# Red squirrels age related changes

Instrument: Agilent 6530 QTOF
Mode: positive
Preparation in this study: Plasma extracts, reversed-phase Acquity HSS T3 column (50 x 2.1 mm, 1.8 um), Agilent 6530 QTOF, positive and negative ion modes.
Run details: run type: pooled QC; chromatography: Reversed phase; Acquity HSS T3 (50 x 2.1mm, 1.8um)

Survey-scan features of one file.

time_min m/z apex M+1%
0.65 121.051 4.4e4 -
0.65 223.069 2.2e4 8
0.65 136.026 2.0e4 -
0.66 132.055 2.2e5 6
0.66 154.036 3.5e4 -
0.66 249.132 2.9e4 -
0.67 263.173 1.2e5 -
0.67 219.146 1.8e4 15
0.68 116.049 4.3e5 6
0.68 365.084 1.1e5 -
0.68 70.047 8.8e4 5
0.68 144.079 7.0e4 -
0.72 61.036 2.6e4 -
0.73 159.009 3.1e4 -
0.75 215.012 3.0e5 7
0.75 236.994 6.4e4 7
0.75 162.109 3.3e4 9
0.75 132.075 3.3e4 -
0.75 429.023 2.0e4 13
0.75 147.072 1.9e4 -
0.75 451.004 1.9e4 16
0.75 249.151 1.8e4 -
0.85 148.098 2.6e4 10
0.85 148.096 2.6e4 10
0.89 72.081 5.1e5 5
0.90 118.087 6.7e5 6
0.92 130.050 9.0e4 -
0.93 204.123 6.6e4 11
0.95 130.086 5.0e5 7
0.95 159.026 4.5e4 -
0.95 84.081 3.8e4 6
0.96 152.057 2.6e4 -
0.97 204.063 1.5e4 -
0.99 160.097 2.7e4 12
1.00 150.058 5.0e5 7
1.00 133.032 8.0e4 7
1.00 104.053 4.7e4 6
1.02 291.228 3.6e4 17
1.02 169.036 1.7e4 -
1.04 215.017 1.6e5 7
